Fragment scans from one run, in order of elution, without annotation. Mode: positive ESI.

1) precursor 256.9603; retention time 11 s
mz_values = { 134.9555, 152.9647, 170.9675, 79.0224, 134.9844, 118.9407, 186.9355, 100.9920, 233.9127, 105.9173, 176.9109, 150.9480, 162.9512, 101.9512, 120.9021, 119.9357, 89.9519, 137.9593, 169.9423, 196.9566, 169.8619, 84.9588 };
intensity_values = { 999, 323, 208, 199, 174, 155, 140, 126, 117, 115, 106, 104, 104, 102, 101, 95, 93, 93, 93, 93, 86, 84 };

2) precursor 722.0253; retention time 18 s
mz_values = { 644.0115, 645.0264, 510.8454, 622.0238, 139.0027, 645.9906, 520.0298, 282.8808, 648.6041, 319.2512, 484.7455, 284.0321, 649.4853, 697.9760, 394.8310, 164.9391, 602.0181, 630.7355, 121.9997, 477.1206, 503.8334, 608.7534 };
intensity_values = { 999, 134, 124, 119, 116, 113, 101, 96, 93, 87, 87, 83, 83, 80, 77, 75, 75, 73, 72, 72, 72, 72 };

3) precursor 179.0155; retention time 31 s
mz_values = { 101.0019, 107.9938, 88.9385, 118.9993, 125.0085, 103.0577, 119.0144, 117.9995, 84.9566, 122.9480, 102.0053, 134.9798, 137.0665, 168.9590, 98.9527, 108.9960, 148.0833, 120.9415, 99.9896 };
intensity_values = { 999, 104, 102, 83, 82, 81, 81, 70, 68, 68, 64, 63, 58, 58, 56, 53, 53, 50, 39 };

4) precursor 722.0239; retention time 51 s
mz_values = { 644.0044, 645.0148, 439.9074, 617.1749, 513.7885, 622.0515, 242.0177, 644.5001, 101.0012, 538.8984, 580.6956, 608.7146, 276.8185, 643.7130, 371.1339, 252.0185, 521.7861, 559.1693, 384.9394, 493.1726, 528.1354, 342.8856 };
intensity_values = { 999, 165, 127, 106, 103, 102, 100, 93, 91, 85, 85, 85, 82, 82, 79, 78, 78, 78, 70, 70, 70, 69 };

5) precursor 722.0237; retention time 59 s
mz_values = { 644.0094, 645.0191, 101.0040, 474.8354, 167.9579, 394.8471, 317.0141, 354.8712, 701.9579, 132.9895, 522.7038, 602.0283, 415.0233, 536.1422, 498.8352, 359.1909, 481.7393, 657.9741, 549.7279, 630.6512, 472.9702, 647.3648 };
intensity_values = { 999, 225, 213, 119, 110, 103, 100, 97, 95, 94, 85, 85, 83, 83, 80, 78, 77, 77, 75, 75, 72, 72 };

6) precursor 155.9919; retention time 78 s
mz_values = { 79.0213, 107.9876, 81.0148, 101.0440, 153.9634, 125.0097, 141.9835, 131.9735, 115.0532 };
intensity_values = { 999, 93, 81, 81, 78, 75, 73, 62, 44 };

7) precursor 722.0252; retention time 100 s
mz_values = { 644.0090, 644.1127, 101.0020, 645.0077, 478.0071, 701.9419, 226.9422, 280.2124, 334.1513, 609.7693, 419.9868, 522.0947, 308.1397, 384.9202, 376.7617, 512.8380, 512.7660, 460.8908, 588.2263, 646.4949, 442.8726, 502.7588 };
intensity_values = { 999, 115, 114, 107, 101, 101, 98, 97, 97, 89, 86, 79, 77, 77, 76, 76, 73, 71, 71, 71, 70, 68 };

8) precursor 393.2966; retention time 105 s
mz_values = { 149.0236, 393.2962, 176.9305, 132.9895, 260.9258, 285.1590, 191.1062, 152.9487, 189.1217, 178.9661, 220.9953, 380.2114, 391.3281, 201.9319, 257.0165, 365.1871, 165.9696, 297.8214, 347.1855, 172.9461, 158.9337, 254.9408 };
intensity_values = { 999, 230, 190, 125, 120, 120, 114, 112, 112, 109, 109, 109, 109, 107, 107, 105, 103, 102, 102, 100, 98, 98 };

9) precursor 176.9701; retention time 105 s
mz_values = { 101.0019, 125.0074, 116.0062, 117.0006, 174.9665, 108.9987, 99.9876, 106.9756, 176.9691, 106.9941, 118.0988, 120.9878, 118.1139, 157.9678, 84.9517, 107.9855, 120.9524, 97.9900, 121.0268, 116.9652, 134.9406, 138.9523 };
intensity_values = { 999, 446, 309, 296, 213, 197, 168, 166, 116, 110, 110, 110, 101, 101, 96, 96, 96, 81, 78, 76, 76, 74 };

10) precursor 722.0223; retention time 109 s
mz_values = { 644.0087, 644.0964, 645.0104, 506.7921, 175.0072, 374.8735, 358.2386, 502.9016, 646.0300, 213.0358, 490.8136, 573.9274, 581.7452, 325.2789, 520.1572, 514.7217, 611.8724, 514.8480, 466.0309, 496.1172, 349.1943, 422.8846 };
intensity_values = { 999, 181, 123, 117, 112, 110, 108, 108, 108, 98, 98, 96, 96, 92, 92, 91, 89, 87, 82, 82, 80, 78 };

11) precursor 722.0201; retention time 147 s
mz_values = { 644.0085, 645.0142, 173.0795, 136.9750, 417.8995, 446.7425, 452.8855, 644.1517, 645.1158, 511.8931, 244.9335, 393.2922, 429.9867, 481.0675, 644.0811, 101.0020, 390.8596, 488.8863, 521.0914, 582.7332, 602.0231, 641.9841 };
intensity_values = { 999, 166, 112, 110, 110, 109, 107, 107, 104, 99, 94, 94, 89, 89, 89, 87, 87, 82, 82, 82, 82, 82 };

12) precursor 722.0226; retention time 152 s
mz_values = { 644.0098, 645.0129, 90.9825, 415.0392, 622.6887, 397.0227, 611.6903, 212.1024, 334.9185, 341.0731, 394.8546, 485.7968, 642.8306, 459.7948, 468.8029, 592.9270, 350.0120, 516.8164, 608.0231, 352.7621, 646.0155, 535.8199 };
intensity_values = { 999, 192, 170, 134, 122, 120, 113, 111, 107, 100, 100, 98, 98, 97, 97, 95, 93, 93, 91, 90, 88, 86 };

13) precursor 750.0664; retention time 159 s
mz_values = { 129.0512, 119.0470, 378.3532, 158.9689, 136.0027, 435.8433, 578.6470, 234.0071, 396.9082, 360.8769, 363.0327, 408.9788, 600.8729, 288.8976, 381.1852, 645.0099, 579.8719, 479.8344, 669.1476, 584.1017, 696.6851, 233.0380 };
intensity_values = { 999, 113, 95, 92, 88, 85, 84, 82, 75, 74, 74, 74, 74, 72, 72, 72, 71, 69, 69, 68, 68, 66 };

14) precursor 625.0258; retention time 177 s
mz_values = { 622.0283, 623.0306, 540.0037, 477.9877, 475.9917, 541.0062, 558.0178, 393.9698, 415.9722, 331.9532, 413.9756, 455.9864 };
intensity_values = { 999, 354, 139, 68, 56, 55, 46, 40, 33, 27, 26, 25 };

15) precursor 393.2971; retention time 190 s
mz_values = { 149.0226, 150.0287, 125.0310, 365.1949, 107.0867, 315.3138, 101.0080, 194.9925, 187.1286, 207.0632, 210.8795, 331.2150, 176.9178, 267.0108, 116.9674, 202.9786, 272.9031, 347.1899, 130.9842, 295.2301, 318.2363, 179.0194 };
intensity_values = { 999, 227, 167, 146, 124, 119, 113, 112, 110, 110, 110, 110, 103, 103, 101, 101, 101, 101, 99, 99, 98, 96 };

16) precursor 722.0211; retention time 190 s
mz_values = { 644.0076, 645.0205, 136.9711, 103.0038, 495.9046, 322.9076, 393.8167, 553.0000, 373.2086, 462.9546, 602.0100, 269.0319, 459.2280, 622.0375, 132.9872, 548.8752, 452.8516, 528.7842, 531.1228, 646.0421, 298.8825, 436.8481 };
intensity_values = { 999, 228, 125, 119, 117, 104, 103, 96, 90, 84, 84, 80, 80, 80, 79, 79, 77, 77, 77, 77, 75, 75 };

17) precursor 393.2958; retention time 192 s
mz_values = { 149.0232, 331.1784, 229.0513, 331.2195, 239.1164, 149.0016, 150.9542, 200.9165, 215.9765, 170.9729, 93.0343, 122.0306, 254.9530, 214.9406, 156.0102, 162.9767, 315.9603, 332.9426, 197.0089, 281.1852, 150.0205, 275.1436 };
intensity_values = { 999, 178, 159, 153, 134, 124, 124, 122, 122, 119, 116, 111, 107, 106, 102, 102, 102, 102, 96, 96, 94, 94 };

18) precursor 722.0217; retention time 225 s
mz_values = { 644.0099, 645.0220, 567.3644, 393.3002, 136.9712, 132.9872, 451.1949, 590.2484, 390.8518, 531.0588, 424.9720, 669.0346, 701.9717, 140.9007, 620.5184, 459.9185, 397.3159, 462.7579, 470.0262, 643.7685, 645.6462, 257.2271 };
intensity_values = { 999, 183, 169, 154, 132, 130, 123, 123, 115, 115, 113, 113, 113, 111, 111, 105, 97, 97, 97, 97, 95, 92 };

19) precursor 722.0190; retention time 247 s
mz_values = { 644.0040, 645.0118, 101.0000, 167.0625, 386.4740, 642.8959, 524.7463, 371.0380, 646.0269, 689.8699, 646.1765, 139.0074, 336.8203, 248.8724, 425.0497, 456.8411, 601.0969, 566.7772, 600.0299, 614.8311, 344.2156, 514.6764 };
intensity_values = { 999, 289, 188, 139, 128, 121, 119, 115, 113, 111, 108, 104, 104, 100, 100, 100, 100, 99, 99, 99, 95, 93 };

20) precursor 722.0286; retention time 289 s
mz_values = { 644.0125, 645.0082, 248.9978, 232.1223, 265.1300, 646.0500, 311.2462, 101.0040, 347.8766, 387.9095, 567.7809, 96.9224, 469.7803, 403.2218, 252.0183, 454.2062, 107.9669, 177.1104, 531.7871, 220.9921, 644.1282, 179.0193 };
intensity_values = { 999, 282, 228, 195, 195, 184, 177, 174, 174, 161, 159, 154, 154, 149, 146, 143, 141, 141, 138, 136, 136, 131 };

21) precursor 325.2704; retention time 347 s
mz_values = { 249.1103, 136.9739, 186.9291, 168.9158, 246.9348, 147.1197, 123.0803, 170.9260, 167.0240, 167.9811, 149.0623, 168.9581, 219.9473, 87.0829, 172.8808, 172.9566, 311.0851, 172.9939, 153.1308, 169.0934, 157.0971, 171.9568 };
intensity_values = { 999, 186, 180, 156, 128, 109, 105, 104, 102, 102, 101, 101, 97, 91, 89, 89, 89, 86, 83, 83, 81, 81 };

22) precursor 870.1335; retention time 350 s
mz_values = { 249.1092, 250.1116, 643.9998, 701.0051, 438.8574, 186.9275, 168.9203, 251.2333, 251.1202, 187.0580, 249.1766, 211.0817, 448.0293, 498.2449, 610.6929, 612.8416, 669.7084, 756.6214, 247.1600, 132.9860, 306.8535, 680.0319 };
intensity_values = { 999, 290, 110, 76, 73, 72, 65, 63, 62, 60, 60, 59, 59, 59, 59, 59, 59, 59, 57, 55, 55, 55 };

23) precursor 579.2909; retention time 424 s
mz_values = { 301.1405, 302.1463, 173.9672, 302.1746, 368.8128, 264.8569, 304.8335, 198.8674, 259.8897, 323.1776, 477.7725, 170.9182, 364.0371, 301.0689, 385.0489, 301.1068, 90.9729, 414.0801, 217.1553, 250.8048, 521.9586, 255.9914 };
intensity_values = { 999, 301, 106, 89, 86, 85, 83, 82, 82, 82, 78, 77, 76, 71, 70, 67, 66, 66, 65, 65, 65, 64 };

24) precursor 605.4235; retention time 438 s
mz_values = { 605.4248, 343.2192, 440.8167, 220.9744, 302.8029, 205.0998, 323.2240, 446.9735, 256.8668, 289.9188, 216.8742, 216.9169, 325.2788, 491.3199, 376.8697, 367.8437, 339.2838, 241.9341, 596.3444, 82.9443, 398.7039, 457.1555 };
intensity_values = { 999, 173, 132, 120, 113, 109, 109, 109, 104, 104, 101, 99, 99, 99, 97, 95, 94, 92, 92, 90, 90, 90 };

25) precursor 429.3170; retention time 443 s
mz_values = { 429.3173, 311.2929, 353.1729, 271.9286, 132.9940, 371.2121, 191.9757, 347.1948, 226.9931, 282.9378, 188.9569, 256.2173, 264.0371, 175.0282, 330.1154, 165.1256, 327.1639, 231.2147, 242.0826, 343.2242, 427.2781, 167.9785 };
intensity_values = { 999, 150, 116, 101, 96, 94, 93, 92, 87, 83, 76, 76, 76, 75, 74, 72, 71, 70, 69, 67, 67, 66 };

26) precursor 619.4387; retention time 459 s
mz_values = { 540.0056, 619.4395, 477.9893, 558.0178, 475.9908, 413.9753, 455.9880, 415.9758, 393.9706, 351.9600, 331.9566, 373.9651, 541.0070, 289.9419, 353.9511, 352.9442, 309.9528, 248.9827, 274.9367, 206.9693, 311.9404, 269.9998 };
intensity_values = { 999, 493, 382, 368, 316, 280, 246, 191, 175, 169, 162, 126, 98, 88, 77, 74, 74, 73, 69, 69, 69, 67 };

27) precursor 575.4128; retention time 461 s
mz_values = { 575.4131, 292.2387, 367.1349, 303.8731, 365.7991, 132.9940, 164.0086, 232.1315, 359.2075, 107.9649, 161.0762, 243.9479, 499.2036, 530.3900, 216.9152, 265.9399, 270.8969, 335.2570, 291.2294, 280.8650, 310.9062, 333.2507 };
intensity_values = { 999, 53, 52, 49, 48, 47, 47, 47, 46, 46, 46, 45, 45, 45, 44, 44, 44, 44, 43, 42, 42, 42 };

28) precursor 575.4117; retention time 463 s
mz_values = { 575.4097, 271.9120, 147.0078, 362.8316, 573.1887, 82.9442, 411.1360, 181.7881, 416.2751, 226.9689, 364.8337, 530.4490, 193.9859, 299.1813, 403.2575, 128.9557, 147.0809, 423.7430, 528.8020, 255.0855, 346.1988, 244.9021 };
intensity_values = { 999, 86, 81, 72, 70, 69, 69, 67, 67, 63, 62, 61, 60, 60, 60, 59, 59, 59, 59, 57, 56, 55 };

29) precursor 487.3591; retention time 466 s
mz_values = { 487.3600, 122.0964, 298.8000, 107.9710, 162.9918, 289.8545, 299.2090, 267.0530, 331.2287, 171.0793, 375.1581, 416.2187, 205.0997, 231.0182, 284.1193, 191.9784, 292.9561, 425.7959, 139.0402, 237.9283, 412.7623, 413.2754 };
intensity_values = { 999, 65, 56, 53, 52, 52, 50, 49, 48, 47, 46, 45, 44, 44, 44, 42, 41, 41, 41, 41, 41, 39 };

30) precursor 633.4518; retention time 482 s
mz_values = { 633.4556, 185.0187, 307.2885, 465.1253, 442.2115, 373.2351, 247.1253, 267.8884, 414.5087, 171.9618, 226.9478, 348.8114, 470.7414, 500.7545, 569.8383, 251.1605, 260.0690, 388.1169, 345.1602, 164.9237, 284.8601, 177.0484 };
intensity_values = { 999, 61, 53, 53, 50, 48, 47, 47, 47, 46, 46, 44, 43, 43, 43, 43, 43, 43, 41, 40, 39, 38 };

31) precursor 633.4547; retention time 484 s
mz_values = { 633.4540, 261.2150, 331.0045, 112.1146, 195.1341, 106.9510, 138.9090, 82.9498, 156.9476, 631.7398, 184.0170, 255.0191, 280.9250, 360.9600, 358.1968, 611.1201, 432.8974, 346.2028, 134.9960, 418.2003, 324.8702, 412.4394 };
intensity_values = { 999, 158, 119, 112, 95, 90, 88, 86, 85, 85, 83, 83, 83, 81, 78, 76, 75, 73, 72, 72, 71, 71 };

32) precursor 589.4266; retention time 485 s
mz_values = { 589.4265, 132.9870, 314.8586, 116.9932, 104.0110, 310.8746, 572.9846, 162.9512, 200.9586, 149.0355, 342.9591, 80.9494, 326.8763, 161.0207, 258.9900, 295.8487, 307.2226, 532.7229, 153.1357, 441.1424, 534.9735, 501.7475 };
intensity_values = { 999, 56, 52, 51, 50, 49, 49, 48, 47, 46, 46, 45, 45, 44, 44, 43, 43, 43, 42, 42, 42, 41 };

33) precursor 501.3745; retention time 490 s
mz_values = { 501.3760, 80.9486, 184.8892, 222.9203, 164.9291, 214.0235, 175.0335, 296.0917, 115.0468, 191.0020, 226.9499, 166.0876, 418.2005, 296.1396, 286.8130, 132.9941, 223.9217, 429.0225, 463.9348, 397.0189, 158.9621, 121.0881 };
intensity_values = { 999, 133, 130, 117, 96, 93, 91, 91, 85, 82, 81, 79, 78, 76, 75, 74, 74, 74, 74, 72, 69, 68 };

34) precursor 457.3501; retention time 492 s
mz_values = { 457.3474, 185.8690, 161.1419, 101.0700, 239.0672, 195.9710, 80.9486, 151.0079, 199.0638, 229.0555, 118.9798, 184.8838, 185.9070, 337.2329, 186.9384, 344.9871, 430.9599, 108.0434, 162.9437, 435.2211, 134.9615, 182.8889 };
intensity_values = { 999, 97, 93, 87, 85, 77, 72, 71, 71, 71, 69, 66, 63, 62, 61, 60, 60, 58, 58, 58, 57, 57 };

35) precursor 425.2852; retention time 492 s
mz_values = { 425.2856, 184.8880, 167.0472, 157.0174, 162.0314, 179.9248, 162.9412, 162.9955, 359.2173, 176.9841, 385.3378, 422.5127, 247.9388, 283.1185, 189.0754, 218.9314, 253.9473, 107.9679, 281.2551, 253.2856, 90.9768, 287.0961 };
intensity_values = { 999, 99, 88, 83, 81, 80, 78, 76, 76, 74, 73, 71, 70, 70, 69, 69, 64, 63, 63, 62, 61, 60 };

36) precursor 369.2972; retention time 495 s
mz_values = { 369.2944, 327.1639, 144.0876, 272.9721, 148.0809, 140.0007, 247.8699, 262.1348, 154.9440, 170.9962, 209.8358, 268.2630, 298.1235, 108.0641, 247.0724, 333.8680, 184.1196, 328.8741, 231.1361, 151.8567, 186.9084, 192.9520 };
intensity_values = { 999, 101, 98, 97, 95, 93, 93, 89, 87, 87, 86, 86, 81, 77, 77, 77, 75, 75, 69, 67, 67, 67 };

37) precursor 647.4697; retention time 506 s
mz_values = { 647.4709, 297.8318, 147.0497, 164.9265, 342.7788, 573.7511, 192.9713, 132.9872, 217.0792, 441.0047, 165.9362, 158.9614, 200.8685, 254.8668, 387.2601, 466.9841, 226.0507, 227.9736, 366.9712, 417.2578, 489.1150, 234.1805 };
intensity_values = { 999, 127, 124, 120, 111, 109, 103, 100, 100, 100, 95, 93, 93, 93, 92, 90, 88, 88, 87, 87, 87, 85 };

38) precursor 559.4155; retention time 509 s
mz_values = { 559.4186, 557.0515, 327.2324, 263.1852, 270.9757, 456.8372, 415.1653, 90.9730, 307.2611, 317.0744, 435.1382, 84.9296, 282.8611, 336.1241, 347.7842, 404.7846, 481.0329, 203.0609, 273.0609, 162.0188, 301.2136, 134.9984 };
intensity_values = { 999, 40, 36, 36, 34, 34, 34, 33, 33, 33, 32, 31, 30, 30, 30, 30, 30, 29, 29, 29, 29, 28 };

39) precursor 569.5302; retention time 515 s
mz_values = { 569.5312, 184.8928, 317.2530, 135.0470, 117.0351, 127.0965, 147.0860, 313.2963, 98.0530, 239.2424, 137.1365, 547.4931, 371.1709, 135.1140, 149.1327, 271.2441, 392.2878, 131.0844, 427.9978, 117.0698, 99.0695, 89.0455 };
intensity_values = { 999, 294, 261, 193, 188, 171, 164, 136, 135, 135, 132, 117, 115, 114, 114, 114, 114, 112, 109, 107, 106, 101 };

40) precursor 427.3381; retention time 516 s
mz_values = { 427.3395, 202.9278, 133.0973, 370.9771, 289.2155, 407.2064, 329.8484, 133.9242, 185.8799, 253.1022, 107.9660, 189.0099, 133.9588, 299.1371, 389.1795, 95.0849, 270.8644, 205.0174, 251.0601, 301.2183, 329.1772, 178.9211 };
intensity_values = { 999, 64, 56, 54, 53, 53, 52, 46, 46, 45, 43, 43, 41, 41, 39, 37, 37, 36, 36, 36, 36, 35 };

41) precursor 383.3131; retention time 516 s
mz_values = { 383.3123, 116.9589, 303.2289, 282.1961, 170.9807, 205.0146, 171.0015, 329.7871, 184.8866, 168.0482, 233.9160, 233.8948, 253.0927, 264.9070, 304.2648, 349.2242, 145.0390, 270.7630, 178.8068, 168.9953, 147.0185, 381.2203 };
intensity_values = { 999, 70, 68, 63, 61, 61, 58, 58, 57, 54, 53, 51, 51, 50, 49, 49, 44, 44, 43, 42, 41, 41 };

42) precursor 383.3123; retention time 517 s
mz_values = { 383.3115, 109.9133, 286.0025, 381.2164, 169.0031, 367.2990, 202.1328, 310.1567, 107.9794, 116.9696, 146.0463, 154.9171, 184.8877, 155.0879, 159.0141, 122.9503, 187.1478, 193.9863, 275.8541, 167.9941, 170.9911, 131.0844 };
intensity_values = { 999, 118, 116, 104, 101, 101, 95, 94, 88, 82, 80, 80, 80, 78, 78, 76, 76, 76, 76, 75, 75, 73 };

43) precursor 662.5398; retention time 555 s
mz_values = { 439.3764, 662.5397, 461.3562, 183.1717, 462.3640, 95.0837, 440.3820, 461.4632, 458.2276, 329.2356, 271.0476, 109.1025, 336.9993, 380.3242, 330.2420, 362.7791, 189.0043, 213.1084, 168.0353, 149.1351, 165.1615, 361.8785 };
intensity_values = { 999, 650, 399, 246, 234, 218, 158, 138, 133, 130, 120, 111, 101, 101, 100, 100, 98, 98, 96, 93, 93, 93 };

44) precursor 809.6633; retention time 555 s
mz_values = { 809.6673, 311.8254, 663.2874, 685.3404, 300.8276, 429.1730, 342.7679, 370.9579, 510.9448, 526.7842, 230.0042, 316.2147, 661.5199, 773.6794, 798.7953, 158.0179, 407.0194, 409.2161, 488.8206, 384.0745, 200.9756, 380.2311 };
intensity_values = { 999, 160, 156, 142, 140, 140, 138, 124, 122, 122, 120, 120, 115, 115, 115, 113, 113, 113, 113, 111, 108, 108 };

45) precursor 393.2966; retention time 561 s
mz_values = { 149.0232, 393.2958, 150.0257, 101.0601, 151.0383, 173.0083, 134.0957, 195.1260, 243.7746, 79.8773, 248.1801, 207.0835, 184.9812, 121.0291, 56.9213, 174.9916, 145.0127, 115.9613, 155.0335, 320.8094, 323.2674, 327.2650 };
intensity_values = { 999, 125, 123, 85, 51, 51, 44, 44, 44, 43, 42, 39, 39, 37, 37, 37, 36, 35, 35, 35, 35, 35 };

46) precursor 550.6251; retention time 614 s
mz_values = { 550.6273, 184.8868, 327.2041, 342.2092, 548.6082, 118.9735, 291.2241, 80.9470, 142.8972, 177.1124, 280.1797, 296.3351, 409.4139, 447.3529, 232.9414, 548.5118, 284.3244, 298.3386, 307.1919, 352.2776, 321.2443, 443.3925 };
intensity_values = { 999, 134, 128, 123, 119, 114, 112, 108, 108, 108, 107, 105, 101, 101, 99, 98, 96, 96, 96, 94, 92, 92 };

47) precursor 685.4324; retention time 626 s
mz_values = { 685.4360, 158.9667, 248.9323, 561.4103, 295.1488, 107.9644, 398.2921, 239.9875, 290.7053, 221.1346, 431.1877, 377.2065, 379.3059, 96.9226, 533.3378, 669.7714, 231.0127, 283.0755, 329.0984, 665.4209, 300.9420, 413.1512 };
intensity_values = { 999, 70, 64, 64, 61, 60, 60, 59, 59, 58, 58, 57, 57, 56, 56, 56, 55, 54, 54, 54, 53, 52 };

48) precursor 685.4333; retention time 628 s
mz_values = { 685.4333, 447.7740, 682.4257, 190.9001, 441.0019, 162.0192, 516.3481, 135.0034, 371.2499, 460.7003, 329.2393, 389.2511, 63.8837, 235.1679, 533.3396, 275.9304, 683.7195, 278.1668, 609.4131, 627.5068, 683.4960, 212.1350 };
intensity_values = { 999, 91, 88, 86, 82, 76, 76, 75, 75, 73, 71, 71, 70, 70, 68, 67, 67, 63, 63, 62, 62, 60 };

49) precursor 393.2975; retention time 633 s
mz_values = { 134.0981, 127.0062, 303.2153, 117.0730, 135.0982, 189.0019, 346.1924, 90.9731, 133.0654, 191.0847, 226.9636, 209.0881, 211.0561, 358.1824, 149.0237, 179.0756, 184.8954, 333.1715, 349.2003, 169.0963, 187.0827, 223.8821 };
intensity_values = { 999, 666, 657, 601, 601, 592, 592, 537, 527, 518, 518, 509, 509, 509, 490, 490, 481, 481, 472, 444, 444, 435 };

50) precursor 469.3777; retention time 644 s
mz_values = { 469.3754, 287.1741, 104.9683, 205.1145, 156.9903, 303.1704, 244.0636, 344.2348, 288.1890, 350.1391, 422.4847, 185.2167, 303.0285, 466.4317, 343.2209, 179.1368, 303.1185, 373.1825, 170.1423, 315.1909, 330.8172, 299.0413 };
intensity_values = { 999, 555, 167, 123, 98, 98, 94, 93, 90, 90, 90, 87, 87, 80, 79, 77, 77, 77, 72, 72, 72, 71 };

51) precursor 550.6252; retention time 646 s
mz_values = { 550.6287, 355.0563, 298.1548, 170.9642, 547.3680, 515.3224, 222.9057, 214.0732, 282.9917, 375.2512, 490.5015, 101.0701, 436.0343, 141.1629, 149.9862, 298.3476, 443.4299, 507.5225, 493.1379, 493.9991, 129.0734, 257.1126 };
intensity_values = { 999, 105, 98, 96, 95, 93, 91, 86, 85, 85, 83, 78, 78, 76, 74, 74, 71, 71, 69, 69, 68, 68 };

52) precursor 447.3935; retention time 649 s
mz_values = { 79.0568, 82.9891, 87.9795, 445.2709, 141.0094, 239.9966, 277.1233, 408.1194, 190.1596, 400.2104, 250.8115, 184.8894, 251.0446, 134.0957, 217.0737, 233.1932, 113.0450, 133.0997, 387.1863, 378.3126, 62.0036, 200.0581 };
intensity_values = { 999, 841, 821, 702, 613, 603, 603, 514, 504, 504, 485, 445, 445, 435, 435, 435, 425, 425, 415, 406, 396, 326 };

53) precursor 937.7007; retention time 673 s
mz_values = { 173.1534, 117.0907, 233.1759, 214.1556, 185.1342, 272.6962, 244.1730, 175.1315, 299.2374, 428.2989, 115.1125, 243.1738, 247.1702, 311.2155, 347.2790, 289.2376, 369.2602, 661.4324, 204.1477, 363.2382, 400.2824, 266.8492 };
intensity_values = { 999, 706, 578, 542, 474, 429, 323, 287, 287, 266, 253, 247, 236, 215, 215, 187, 172, 170, 168, 166, 164, 157 };

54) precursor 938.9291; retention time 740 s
mz_values = { 117.0903, 214.1555, 173.1540, 115.0747, 185.1310, 174.1565, 244.1599, 231.1932, 272.1948, 291.2137, 175.1335, 381.2713, 418.2907, 447.3109, 430.2717, 266.8490, 324.8845, 494.3309, 108.9070, 247.1764, 350.2694, 273.1764 };
intensity_values = { 999, 722, 303, 269, 257, 249, 233, 231, 209, 209, 201, 175, 170, 165, 162, 156, 156, 155, 150, 148, 146, 144 };

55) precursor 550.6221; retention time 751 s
mz_values = { 550.6251, 130.1594, 226.9958, 204.9942, 437.2298, 298.3427, 548.6647, 158.9686, 199.2065, 548.4180, 252.9404, 323.1236, 171.0089, 494.2760, 344.2262, 367.0544, 547.4966, 548.4971, 213.0035, 547.3384, 534.5917, 239.0851 };
intensity_values = { 999, 180, 156, 151, 141, 137, 137, 125, 125, 125, 122, 122, 120, 120, 115, 115, 110, 101, 96, 96, 93, 91 };

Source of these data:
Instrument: maXis
This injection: method: maXis, positive mode; run type: blank
Data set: 137 Standards maXis No Background Positive
Repository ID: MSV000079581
